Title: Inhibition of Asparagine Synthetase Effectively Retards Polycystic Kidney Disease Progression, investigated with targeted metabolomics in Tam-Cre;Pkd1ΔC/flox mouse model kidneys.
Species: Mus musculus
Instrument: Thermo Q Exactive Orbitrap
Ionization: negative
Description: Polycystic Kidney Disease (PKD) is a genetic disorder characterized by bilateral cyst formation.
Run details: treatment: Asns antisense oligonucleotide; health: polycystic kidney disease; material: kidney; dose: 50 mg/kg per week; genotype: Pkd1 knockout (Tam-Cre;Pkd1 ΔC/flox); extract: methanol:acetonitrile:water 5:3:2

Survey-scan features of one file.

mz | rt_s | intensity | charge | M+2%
240.081 | 166 | 5.3e4 | - | -
331.140 | 166 | 5.3e4 | - | -
261.985 | 166 | 7.2e4 | - | -
754.628 | 167 | 1.9e5 | - | -
411.348 | 167 | 1.5e5 | - | -
145.051 | 167 | 8.5e4 | - | -
315.210 | 167 | 7.2e4 | - | -
753.625 | 167 | 2.2e5 | - | -
375.221 | 167 | 1.3e5 | - | -
67.726 | 167 | 1.0e5 | - | -
441.341 | 167 | 1.0e5 | - | -
659.544 | 167 | 9.5e4 | - | -
221.082 | 167 | 8.3e4 | - | -
726.500 | 167 | 7.1e4 | - | -
112.999 | 167 | 5.7e4 | - | -
716.524 | 167 | 5.5e4 | - | -
835.534 | 167 | 6.3e5 | 1 | -
325.079 | 167 | 4.2e5 | - | -
160.937 | 167 | 1.4e5 | - | -
136.863 | 167 | 1.3e5 | - | -
389.341 | 167 | 7.6e4 | - | -
355.264 | 167 | 6.7e4 | - | -
393.287 | 167 | 6.3e4 | - | -
389.280 | 167 | 8.0e4 | - | -
521.397 | 167 | 6.3e4 | - | -
695.466 | 167 | 6.2e4 | - | -
239.060 | 168 | 3.4e5 | - | -
715.610 | 168 | 1.1e5 | - | -
613.395 | 168 | 1.0e5 | - | -
450.297 | 168 | 9.4e4 | - | -
146.035 | 168 | 7.8e4 | - | -
161.046 | 168 | 6.6e4 | - | -
299.150 | 168 | 6.6e4 | - | -
417.322 | 168 | 6.3e4 | - | -
327.254 | 168 | 6.2e4 | - | -
73.030 | 168 | 5.8e4 | - | -
397.254 | 168 | 5.5e4 | - | -
299.259 | 168 | 3.4e5 | - | -
159.942 | 168 | 9.6e4 | - | -
337.205 | 168 | 8.0e4 | - | -
85.030 | 168 | 7.1e4 | - | -
171.066 | 168 | 7.0e4 | - | -
415.307 | 168 | 5.9e4 | - | -
571.111 | 168 | 5.9e4 | - | -
747.565 | 168 | 1.0e5 | - | -
313.079 | 168 | 1.1e5 | - | -
326.078 | 168 | 8.5e4 | - | -
251.060 | 168 | 7.3e4 | - | -
837.541 | 168 | 7.3e4 | - | -
520.394 | 169 | 3.9e5 | - | -
535.413 | 169 | 2.6e5 | - | -
97.328 | 169 | 2.2e5 | - | -
392.317 | 169 | 2.0e5 | - | -
816.576 | 169 | 1.3e5 | - | -
809.518 | 169 | 1.0e5 | - | -
82.057 | 169 | 9.4e4 | - | -
821.534 | 169 | 9.1e4 | - | -
687.579 | 169 | 7.8e4 | - | -
760.513 | 169 | 7.3e4 | - | -
300.263 | 169 | 6.7e4 | - | -
821.566 | 169 | 6.5e4 | - | -
865.451 | 169 | 6.5e4 | - | -
899.493 | 169 | 6.0e4 | - | -
719.466 | 169 | 5.6e4 | - | -
173.046 | 169 | 6.1e5 | 1 | -
845.611 | 169 | 2.6e5 | - | -
741.528 | 169 | 1.9e5 | 1 | 33
786.529 | 169 | 1.6e5 | - | -
136.863 | 169 | 1.2e5 | - | -
443.260 | 169 | 9.6e4 | - | -
713.495 | 169 | 8.9e4 | - | -
99.045 | 169 | 6.1e4 | - | -
481.302 | 169 | 6.0e4 | - | -
839.436 | 169 | 5.9e4 | - | -
521.387 | 169 | 5.8e4 | - | -
199.007 | 169 | 1.1e5 | - | -
365.343 | 169 | 1.0e5 | - | -
390.329 | 169 | 8.1e4 | - | -
725.494 | 170 | 7.5e4 | - | -
74.025 | 170 | 5.8e4 | - | -
375.277 | 170 | 2.2e5 | 1 | -
433.333 | 170 | 9.9e4 | - | -
547.422 | 170 | 9.5e4 | - | -
365.247 | 170 | 4.0e5 | 1 | 29
136.863 | 170 | 1.5e5 | - | -
405.286 | 170 | 5.6e4 | - | -
740.523 | 171 | 4.2e5 | - | -
160.937 | 171 | 1.1e5 | - | -
471.333 | 171 | 8.5e4 | - | -
641.091 | 171 | 5.8e4 | - | -
822.538 | 171 | 5.5e4 | - | -
854.591 | 171 | 5.5e4 | - | -
83.025 | 171 | 5.5e5 | - | -
771.518 | 171 | 4.8e5 | - | -
106.041 | 171 | 4.4e5 | - | -
609.528 | 171 | 2.3e5 | - | -
838.433 | 171 | 1.3e5 | - | -
117.932 | 171 | 8.5e4 | - | -
341.196 | 171 | 7.5e4 | - | -
327.180 | 171 | 7.2e4 | - | -
127.001 | 171 | 6.9e4 | - | -
725.996 | 171 | 6.5e4 | - | -
99.020 | 171 | 6.5e4 | - | -
418.300 | 171 | 6.3e4 | - | -
791.523 | 171 | 5.5e4 | - | -
715.610 | 171 | 2.0e5 | 1 | -
610.532 | 171 | 1.6e5 | - | -
337.205 | 171 | 1.4e5 | - | -
404.328 | 171 | 9.0e4 | - | -
655.456 | 171 | 7.6e4 | - | -
330.292 | 171 | 6.6e4 | - | -
136.863 | 171 | 1.6e5 | - | -
635.544 | 171 | 1.5e5 | - | -
72.993 | 171 | 9.3e4 | - | -
481.302 | 171 | 6.7e4 | - | -
850.560 | 172 | 8.0e4 | - | -
164.021 | 172 | 6.6e4 | - | -
115.076 | 172 | 5.7e4 | - | -
185.046 | 172 | 5.6e4 | - | -
724.520 | 172 | 6.2e4 | - | -
327.254 | 172 | 1.5e5 | - | -
415.307 | 172 | 1.3e5 | - | -
367.271 | 172 | 1.3e5 | - | -
101.024 | 172 | 1.2e5 | - | -
328.232 | 172 | 9.0e4 | - | -
869.610 | 172 | 8.6e4 | - | -
103.040 | 172 | 8.1e4 | - | -
444.245 | 172 | 7.6e4 | - | -
217.108 | 172 | 5.8e4 | - | -
187.061 | 173 | 1.8e5 | - | -
485.348 | 173 | 1.7e5 | - | -
819.595 | 173 | 1.5e5 | - | -
84.948 | 173 | 8.6e4 | - | -
521.387 | 173 | 8.5e4 | - | -
245.067 | 173 | 7.1e4 | - | -
669.298 | 173 | 6.4e4 | - | -
723.980 | 173 | 5.6e4 | - | -
95.728 | 173 | 5.2e4 | - | -
867.595 | 173 | 8.8e4 | - | -
789.507 | 173 | 5.7e4 | - | -
136.893 | 173 | 5.7e4 | - | -
78.919 | 174 | 5.5e5 | - | -
159.939 | 174 | 4.9e5 | - | -
136.863 | 174 | 1.7e5 | - | -
715.492 | 174 | 8.7e4 | - | -
99.045 | 174 | 7.0e4 | - | -
615.360 | 174 | 6.7e4 | - | -
389.273 | 174 | 6.2e4 | - | -
269.249 | 174 | 5.6e4 | - | -
425.363 | 174 | 5.4e4 | - | -
96.009 | 174 | 5.3e4 | - | -
381.337 | 174 | 1.9e5 | - | -
389.286 | 174 | 1.2e5 | - | -
131.035 | 174 | 1.0e5 | - | -
741.626 | 174 | 5.3e4 | - | -
464.315 | 174 | 1.8e5 | - | -
598.532 | 174 | 1.5e5 | - | -
733.503 | 174 | 8.3e4 | - | -
393.312 | 174 | 8.2e4 | - | -
712.491 | 174 | 6.1e4 | - | -
721.481 | 174 | 5.3e4 | - | -
116.936 | 174 | 8.9e4 | - | -
240.081 | 174 | 6.0e4 | - | -
203.056 | 174 | 5.9e4 | - | -
389.296 | 175 | 4.3e5 | - | -
641.591 | 175 | 2.5e5 | - | -
136.863 | 175 | 1.6e5 | - | -
259.119 | 175 | 1.1e5 | - | -
117.933 | 175 | 9.0e4 | - | -
271.082 | 175 | 5.9e4 | - | -
794.548 | 175 | 5.4e4 | - | -
902.522 | 175 | 9.1e4 | - | -
597.529 | 175 | 3.3e5 | - | -
85.030 | 175 | 5.6e4 | - | -
642.594 | 175 | 1.0e5 | - | -
459.119 | 176 | 1.4e5 | - | -
399.097 | 176 | 1.4e5 | - | -
375.309 | 176 | 6.3e4 | - | -
439.379 | 176 | 6.0e4 | - | -
214.859 | 176 | 5.4e4 | - | -
305.249 | 177 | 1.7e5 | 1 | -
618.485 | 177 | 1.0e5 | - | -
271.119 | 177 | 7.2e4 | - | -
713.495 | 177 | 6.4e4 | - | -
899.493 | 177 | 6.2e4 | - | -
430.216 | 177 | 6.0e4 | - | -
741.507 | 177 | 1.7e5 | 1 | -
325.079 | 177 | 1.6e5 | - | -
887.566 | 177 | 6.0e5 | 1 | -
389.288 | 177 | 1.7e5 | - | -
661.560 | 177 | 1.5e5 | 1 | -
84.009 | 177 | 8.0e4 | - | -
389.346 | 177 | 7.0e4 | - | -
760.519 | 177 | 6.9e4 | - | -
307.194 | 177 | 6.4e4 | - | -
337.311 | 178 | 1.1e5 | - | -
390.329 | 178 | 6.9e4 | - | -
227.041 | 178 | 5.8e4 | - | -
797.533 | 178 | 2.0e5 | - | -
889.572 | 178 | 1.1e5 | - | -
864.449 | 178 | 1.0e5 | - | -
671.565 | 178 | 1.0e5 | - | -
161.046 | 178 | 6.9e4 | - | -
687.578 | 178 | 6.6e4 | - | -
315.145 | 178 | 6.1e4 | - | -
839.435 | 178 | 6.0e4 | - | -
341.270 | 179 | 4.5e5 | 1 | -
499.364 | 179 | 2.1e5 | 1 | -
762.585 | 179 | 9.0e4 | - | -
369.267 | 179 | 7.7e4 | - | -
611.329 | 179 | 7.2e4 | - | -
331.140 | 179 | 5.5e4 | - | -
257.139 | 179 | 5.8e4 | - | -
164.021 | 179 | 5.5e4 | - | -
366.222 | 179 | 1.2e5 | - | -
223.118 | 179 | 5.3e4 | - | -
126.965 | 180 | 6.1e5 | - | -
389.335 | 180 | 8.6e4 | - | -
538.377 | 180 | 7.5e4 | - | -
199.170 | 180 | 6.9e4 | - | -
390.329 | 180 | 6.4e4 | - | -
451.325 | 180 | 6.1e4 | - | -
365.249 | 180 | 5.8e4 | - | -
775.549 | 180 | 1.3e5 | 1 | -
140.986 | 180 | 9.7e4 | - | -
759.518 | 180 | 9.0e4 | - | -
242.176 | 181 | 1.3e5 | - | -
173.118 | 181 | 5.4e4 | - | -
136.863 | 181 | 1.5e5 | - | -
680.478 | 181 | 8.6e4 | - | -
487.419 | 181 | 7.1e4 | - | -
357.280 | 181 | 7.0e4 | - | -
558.402 | 182 | 5.8e4 | - | -
817.579 | 182 | 5.7e4 | - | -
819.496 | 182 | 5.4e4 | - | -
99.020 | 182 | 9.5e4 | - | -
261.985 | 182 | 6.3e4 | - | -
107.923 | 182 | 5.4e4 | - | -
299.259 | 182 | 5.7e4 | - | -
120.032 | 183 | 2.0e5 | - | -
513.355 | 183 | 1.3e5 | - | -
464.315 | 183 | 8.9e4 | - | -
271.228 | 183 | 6.5e4 | - | -
273.075 | 183 | 6.0e4 | - | -
561.438 | 183 | 6.4e5 | - | -
537.384 | 183 | 4.0e5 | - | -
495.318 | 183 | 3.9e5 | 1 | -
429.214 | 183 | 2.4e5 | - | -
161.914 | 183 | 2.2e5 | - | -
393.296 | 183 | 1.8e5 | - | -
293.207 | 183 | 1.6e5 | - | -
487.268 | 183 | 1.3e5 | - | -
614.563 | 183 | 1.2e5 | - | -
716.524 | 183 | 6.5e4 | - | -
468.282 | 183 | 6.3e4 | - | -
899.494 | 183 | 6.3e4 | - | -
639.415 | 183 | 6.2e4 | - | -
590.338 | 183 | 5.9e4 | - | -
301.238 | 183 | 5.5e5 | 1 | -
80.917 | 183 | 4.7e5 | - | -
485.271 | 183 | 3.5e5 | - | -
256.233 | 183 | 3.1e5 | - | -
65.170 | 183 | 2.7e5 | - | -
337.236 | 183 | 1.8e5 | - | -
395.293 | 183 | 8.8e4 | - | -
661.526 | 183 | 8.2e4 | - | -
621.404 | 183 | 8.0e4 | - | -
349.242 | 183 | 7.9e4 | - | -
397.255 | 183 | 7.5e4 | - | -
309.174 | 183 | 7.5e4 | - | -
913.581 | 183 | 7.2e4 | - | -
203.056 | 183 | 7.0e4 | - | -
174.049 | 183 | 6.9e4 | - | -
146.383 | 183 | 5.7e4 | - | -
591.321 | 183 | 5.6e4 | - | -
291.210 | 184 | 2.5e5 | - | -
317.251 | 184 | 1.8e5 | - | -
137.892 | 184 | 1.6e5 | - | -
315.254 | 184 | 1.1e5 | - | -
164.021 | 184 | 6.5e4 | - | -
160.937 | 184 | 1.6e5 | - | -
355.158 | 184 | 1.6e5 | - | -
136.863 | 184 | 1.6e5 | - | -
807.603 | 184 | 1.0e5 | - | -
513.365 | 184 | 8.8e4 | - | -
122.976 | 184 | 8.8e4 | - | -
789.592 | 184 | 8.3e4 | 1 | -
169.087 | 184 | 7.2e4 | - | -
443.242 | 184 | 5.4e4 | - | -
562.440 | 184 | 2.4e5 | - | -
613.560 | 184 | 2.3e5 | - | -
367.269 | 184 | 1.3e5 | - | -
588.528 | 184 | 1.2e5 | - | -
369.259 | 184 | 1.1e5 | - | -
341.197 | 184 | 7.5e4 | - | -
821.566 | 184 | 7.4e4 | - | -
367.273 | 184 | 6.7e4 | - | -
866.463 | 184 | 6.7e4 | - | -
279.127 | 184 | 5.6e4 | - | -
287.994 | 184 | 5.4e4 | - | -
83.025 | 185 | 4.9e5 | - | -
528.310 | 185 | 6.7e4 | - | -
299.150 | 185 | 6.2e4 | - | -
392.317 | 185 | 1.5e5 | - | -
287.114 | 185 | 8.4e4 | - | -
538.387 | 185 | 7.7e4 | - | -
808.513 | 185 | 7.3e4 | - | -
713.494 | 185 | 6.6e4 | - | -
135.042 | 185 | 6.5e4 | - | -
430.215 | 185 | 6.4e4 | - | -
201.113 | 185 | 6.7e4 | - | -
389.275 | 185 | 6.8e4 | - | -
393.288 | 186 | 7.1e4 | - | -
327.254 | 186 | 1.0e5 | - | -
377.236 | 186 | 3.4e5 | 1 | -
755.641 | 186 | 3.2e5 | 1 | -
443.356 | 186 | 2.7e5 | 1 | -
587.454 | 186 | 1.8e5 | 1 | -
67.950 | 186 | 1.3e5 | - | -
389.287 | 186 | 1.0e5 | - | -
563.505 | 186 | 8.1e4 | - | -
669.298 | 186 | 5.6e4 | - | -
106.041 | 187 | 6.4e5 | - | -
317.225 | 187 | 1.3e5 | - | -
84.009 | 187 | 9.0e4 | - | -
551.363 | 187 | 6.5e4 | - | -
515.282 | 187 | 5.6e4 | - | -
361.278 | 187 | 5.5e4 | - | -
319.222 | 187 | 5.5e4 | - | -
169.087 | 187 | 5.3e4 | - | -
327.180 | 187 | 5.7e4 | - | -
173.046 | 188 | 4.9e5 | - | -
389.296 | 188 | 3.0e5 | 1 | -
594.375 | 188 | 1.6e5 | - | -
389.331 | 188 | 1.6e5 | - | -
740.521 | 188 | 1.4e5 | - | -
367.269 | 188 | 1.1e5 | - | -
534.355 | 188 | 1.0e5 | - | -
536.406 | 188 | 9.2e4 | - | -
547.422 | 188 | 8.7e4 | - | -
306.196 | 188 | 8.1e4 | - | -
827.564 | 188 | 7.3e4 | - | -
869.610 | 188 | 6.7e4 | - | -
867.595 | 188 | 6.2e4 | - | -
789.548 | 188 | 5.4e4 | - | -
393.312 | 188 | 5.3e4 | - | -
389.324 | 188 | 2.8e5 | - | -
804.576 | 188 | 6.1e4 | - | -
389.326 | 189 | 2.7e5 | - | -
614.563 | 189 | 6.1e4 | - | -
501.398 | 189 | 5.6e4 | - | -
389.287 | 189 | 7.6e4 | - | -
393.278 | 189 | 7.1e4 | - | -
742.539 | 189 | 6.7e4 | - | -
846.616 | 189 | 5.8e4 | - | -
417.322 | 189 | 1.3e5 | 1 | -
97.328 | 190 | 1.3e5 | - | -
377.299 | 190 | 1.2e5 | - | -
422.328 | 190 | 9.9e4 | - | -
637.560 | 190 | 7.6e4 | - | -
341.270 | 190 | 6.2e4 | - | -
307.264 | 190 | 3.9e5 | 1 | -
785.670 | 190 | 6.4e4 | - | -
417.205 | 190 | 1.1e5 | - | -
876.507 | 190 | 6.4e4 | - | -
367.270 | 190 | 1.1e5 | - | -
441.250 | 190 | 9.3e4 | - | -
103.040 | 190 | 6.6e4 | - | -
687.578 | 190 | 6.5e4 | - | -
80.917 | 191 | 6.0e5 | - | -
83.025 | 191 | 5.1e5 | - | -
83.058 | 191 | 3.1e5 | - | -
83.170 | 191 | 1.2e5 | - | -
174.049 | 191 | 6.7e4 | - | -
160.937 | 191 | 1.6e5 | - | -
369.268 | 191 | 5.4e4 | - | -
129.019 | 191 | 1.5e5 | - | -
136.863 | 191 | 1.4e5 | - | -
353.200 | 191 | 5.4e4 | - | -
227.015 | 191 | 6.8e4 | - | -
847.443 | 192 | 8.7e4 | - | -
452.278 | 192 | 9.6e4 | - | -
279.127 | 192 | 6.0e4 | - | -
342.247 | 192 | 5.3e4 | - | -
721.502 | 192 | 2.3e5 | - | -
355.286 | 192 | 8.3e4 | - | -
468.282 | 192 | 5.5e4 | - | -
83.058 | 192 | 3.6e5 | - | -
313.078 | 192 | 1.4e5 | - | -
389.335 | 192 | 8.4e4 | - | -
848.447 | 192 | 6.3e4 | - | -
112.988 | 192 | 6.0e4 | - | -
669.458 | 193 | 7.8e4 | - | -
297.243 | 193 | 6.8e4 | - | -
599.544 | 193 | 4.2e5 | 1 | 13
431.356 | 193 | 8.7e4 | - | -
126.965 | 193 | 6.5e5 | - | -
118.933 | 193 | 5.5e5 | - | -
389.326 | 193 | 2.5e5 | - | -
171.066 | 193 | 7.1e4 | - | -
